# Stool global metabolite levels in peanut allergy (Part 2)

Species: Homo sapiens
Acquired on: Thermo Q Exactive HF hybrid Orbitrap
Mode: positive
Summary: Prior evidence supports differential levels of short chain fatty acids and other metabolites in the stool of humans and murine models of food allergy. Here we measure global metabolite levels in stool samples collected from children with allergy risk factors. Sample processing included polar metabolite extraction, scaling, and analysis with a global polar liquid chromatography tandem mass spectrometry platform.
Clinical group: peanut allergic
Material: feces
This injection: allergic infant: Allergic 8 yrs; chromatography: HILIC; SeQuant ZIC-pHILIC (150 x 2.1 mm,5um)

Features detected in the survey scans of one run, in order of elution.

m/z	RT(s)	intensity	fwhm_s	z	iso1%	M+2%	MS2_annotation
220.1182	470	2.2e6	27	-	-	-	C9H18NO5+
132.0753	470	1.5e6	5	-	-	-
230.0416	470	1.3e6	15	1	18	-
162.0762	471	8.6e6	14	1	2	1
235.1806	471	2.2e6	34	-	-	-	C14H23N2O+
81.0454	471	1.3e6	15	-	-	-
230.0432	473	1.3e6	16	1	19	-
240.1219	473	9.7e5	17	1	9	-
130.0865	475	1.3e8	18	1	5	-
173.0924	475	4.7e6	13	1	6	-
204.0872	475	1.5e6	22	-	-	-	C8H14NO5+
154.0501	475	1.4e6	21	-	-	-
240.1239	475	1.4e6	17	1	7	-
212.0953	476	1.9e6	14	-	-	-
227.1393	476	1.9e6	21	1	13	-
159.0768	478	3.3e6	14	-	-	-
84.0814	478	1.9e6	14	-	-	-
204.0864	478	1.4e6	19	1	12	-	C8H14NO5+
182.0926	478	1.4e6	17	-	-	-
271.1297	478	1.1e6	21	-	-	-	C12H19N2O5+
132.0743	480	2.7e6	13	-	-	-
175.1081	480	1.7e6	21	1	7	-
133.0994	480	1.0e6	19	-	-	-
196.0969	481	7.4e7	18	1	5	-	C10H14NO3+
86.0971	481	6.4e7	21	1	4	-
132.1290	481	2.8e6	19	3	16	-
139.1192	483	1.4e7	18	-	-	-
297.1795	483	1.5e6	18	1	18	-
368.2062	485	6.8e6	11	1	12	-
132.1303	485	1.9e6	6	3	24	-
223.1447	485	1.3e6	36	-	-	-
167.0568	485	1.3e6	16	-	-	-	C6H7N4O2+
254.1387	486	2.9e7	15	1	4	-
187.1080	486	9.1e6	16	-	-	-
297.1815	486	1.9e6	15	1	15	-
231.1710	486	1.7e6	23	1	10	-	C11H23N2O3+
180.1022	486	1.7e6	16	-	-	-
255.1407	486	1.1e6	15	-	-	-
226.1064	489	1.1e6	20	-	-	-	C11H16NO4+
434.2730	491	1.7e6	11	1	22	-
231.1693	491	1.4e6	25	1	13	-	C11H23N2O3+
132.0753	491	1.2e6	11	-	-	-
139.0503	493	5.5e7	15	1	4	-
118.0866	493	4.0e7	17	1	2	-
147.0647	493	1.9e6	13	-	-	-
150.0250	493	1.4e6	11	-	-	-
203.1435	494	1.7e6	13	1	14	9
285.1707	494	1.0e6	15	1	13	-
150.0251	494	9.9e5	20	-	-	-
150.0585	496	3.0e8	17	1	6	5
133.0320	496	2.1e7	17	1	2	2
88.0763	496	1.9e7	17	1	2	-
161.0922	496	1.7e7	17	1	3	-
156.0723	496	1.5e7	15	-	-	-
182.0814	496	1.3e7	13	1	3	-
104.0534	496	5.9e6	15	-	-	-
151.0581	496	1.4e6	13	-	-	-
267.1601	496	1.2e6	15	1	20	-
452.2288	496	1.1e6	10	-	-	-
205.0973	498	3.6e7	18	1	5	-	Tryptophan, C11H12N2O2 [M+H]+
257.1132	498	7.3e6	13	1	5	-	C11H17N2O5+
303.1799	498	5.7e6	13	1	8	-
188.0709	498	5.2e6	14	1	7	-
160.0971	498	4.9e6	16	1	4	9
174.1241	498	3.0e6	15	1	5	-
267.1578	498	1.1e6	15	1	21	-
150.0260	499	1.1e6	11	-	-	-
80.0502	501	4.5e6	100	-	-	-
309.1795	501	1.6e6	13	1	13	-
241.1549	502	1.2e7	13	1	3	-
170.0815	502	5.5e6	16	1	4	-
168.0658	502	5.3e6	13	1	4	-
309.1820	502	1.7e6	16	1	12	-
230.1138	504	1.4e7	19	1	3	-
157.0611	504	3.8e6	13	-	-	-
203.1397	504	2.7e6	11	1	6	-
170.0927	505	2.0e6	13	1	6	-
129.1026	507	1.7e6	16	-	-	-
235.1808	509	4.2e6	47	-	-	-
270.1339	509	2.9e6	12	1	6	7
174.1129	509	1.4e6	16	1	6	-
265.1052	509	1.3e6	11	1	9	-
260.1495	510	2.1e7	14	1	4	-	C12H22NO5+
243.1230	510	1.1e7	12	1	2	-
225.1125	510	3.5e6	11	-	-	-
179.1071	510	2.3e6	11	1	5	-	C11H15O2+
212.0953	512	7.5e6	22	1	3	2
154.0501	512	6.2e6	12	1	4	-
222.0975	513	2.7e7	23	1	3	1	C8H16NO6+
204.0869	513	2.2e7	37	1	4	-
244.0796	513	2.9e6	28	1	5	-
217.1188	513	1.4e6	28	1	7	-	C9H17N2O4+
191.1030	513	1.0e6	22	-	-	-
153.0410	515	4.9e6	16	1	3	-
148.0972	515	1.8e6	25	-	-	-
138.0553	515	1.6e6	34	-	-	-
325.1771	516	1.0e6	17	1	13	-
257.1498	519	3.3e6	12	1	6	-	C12H21N2O4+
132.1022	521	2.4e8	17	1	7	-
226.1076	521	5.9e7	17	1	8	-
216.0981	521	2.1e7	17	1	3	-	C8H14N3O4+
236.1032	521	1.2e7	14	1	4	-
114.0918	521	3.4e6	15	-	-	-
224.1285	521	2.9e6	15	1	6	-
325.1746	521	1.3e6	15	1	10	-
162.1127	522	1.1e7	15	1	4	-
206.1393	522	1.3e6	14	-	-	-
206.1027	524	1.2e6	23	-	-	-
127.0505	526	3.3e7	14	1	3	-
184.0609	526	3.3e6	15	-	-	-
132.1292	526	1.0e6	13	1	7	-
283.1654	527	2.8e7	14	1	5	-
176.0920	529	1.1e7	12	1	2	2	C7H13NO4 [M+H]+
311.1599	529	2.3e6	14	1	13	-	C15H23N2O5+
284.1675	529	1.3e6	16	-	-	-
177.0873	530	7.1e6	11	1	3	-
186.0765	530	2.9e6	34	-	-	-	C8H12NO4+
216.0874	530	1.9e6	14	-	-	-
269.0772	530	1.6e6	11	1	8	-
205.0904	530	1.1e6	21	1	8	-
209.1287	532	9.4e6	15	1	4	-
194.1179	532	7.1e6	14	1	4	-
188.0921	532	2.9e6	12	1	5	-	C8H14NO4+
203.1030	532	2.5e6	14	1	6	-
152.0570	532	2.4e6	14	-	-	-
271.1292	532	2.4e6	12	1	18	-	C12H19N2O5+
244.1295	532	1.1e6	17	1	10	-
212.0953	533	5.8e6	15	1	3	-
160.0971	533	4.8e6	17	1	3	-	C7H14NO3+
198.0765	533	2.1e6	14	1	5	-
104.0711	535	5.4e6	14	1	2	-
230.1026	536	1.3e7	14	1	3	-	C10H16NO5+
147.0769	536	1.0e6	9	-	-	-
295.1653	537	1.9e7	12	1	5	1
200.1033	537	1.7e6	43	1	8	23	C8H14N3O3+
239.1024	537	1.2e6	14	1	18	-	C11H15N2O4+
243.1350	539	1.0e6	9	1	5	-
130.0865	541	2.7e8	17	1	7	-
84.0815	541	7.7e6	17	1	2	-
118.0629	541	1.7e6	7	-	-	-
118.1095	541	1.5e6	5	1	11	-
244.0803	541	9.8e5	14	-	-	-
118.1097	544	2.7e6	6	1	6	-
130.1132	544	1.3e6	14	-	-	-
339.1775	546	9.5e5	18	1	14	-
118.0866	547	5.1e8	18	1	6	-	C5H12NO2+
72.0815	547	3.0e7	16	1	3	-
124.1003	547	1.0e7	13	-	-	-
299.1725	547	1.1e6	16	1	18	32
246.1085	549	1.5e7	14	1	3	-
190.1440	549	9.8e6	16	1	4	-
118.0634	549	2.7e6	13	1	5	-
299.1700	549	1.3e6	14	1	15	26
119.0837	549	1.0e6	18	-	-	-
217.1548	550	1.6e7	13	1	4	-
218.1025	550	6.3e6	10	1	4	-
118.1102	550	2.4e6	7	-	-	-
235.1803	550	2.2e6	26	-	-	-	C14H23N2O+
176.0924	552	1.0e6	8	-	-	-
133.0610	554	4.3e6	11	-	-	-
289.1744	554	1.9e6	11	1	12	-
116.0477	554	1.7e6	6	-	-	-
116.0931	554	1.7e6	5	-	-	-
230.1135	554	1.4e6	17	-	-	-
134.0815	555	1.9e6	13	-	-	-
289.1768	555	1.2e6	17	-	-	-
326.1776	555	1.2e6	21	1	7	-
118.0639	555	1.1e6	11	-	-	-
261.1432	555	1.0e6	30	1	13	-
116.0489	557	3.7e6	6	-	-	-
118.0758	557	1.9e6	4	-	-	-
325.1756	558	1.8e7	14	1	8	1
287.1309	558	2.4e6	12	1	14	-
335.1585	558	1.2e6	14	1	32	42
261.1454	558	1.1e6	23	1	12	-
286.1283	560	5.2e7	14	1	4	1	C13H20NO6+
271.1641	560	3.2e6	14	1	14	-
335.1613	560	1.1e6	16	1	36	45
116.0480	562	5.2e6	6	-	-	-
115.7743	562	1.1e6	9	-	-	-
122.0846	563	2.6e7	21	-	-	-
70.0659	563	1.7e7	21	-	-	-
224.0920	563	8.4e6	13	1	7	-	C11H14NO4+
148.0970	563	6.6e6	18	1	4	-
116.0936	563	6.0e6	11	1	8	-
271.1658	563	3.3e6	14	1	14	-
117.0682	563	2.8e6	19	-	-	-
146.0854	563	1.4e6	13	-	-	-
116.1158	563	9.5e5	10	-	-	-
116.0710	565	1.1e9	21	1	7	-
146.1176	565	3.1e8	16	1	7	-	C7H16NO2+
231.1340	565	1.4e7	11	1	5	-	C10H19N2O4+
226.1078	565	2.3e6	16	1	13	-	C11H16NO4+
311.1586	566	1.7e6	14	1	14	-
146.0866	566	1.1e6	16	-	-	-
116.0257	566	1.1e6	16	-	-	-
116.0487	568	5.4e6	13	1	7	-
311.1612	568	1.6e6	16	1	16	-
387.1855	570	1.1e6	15	1	25	-
116.0935	571	6.1e6	11	-	-	-
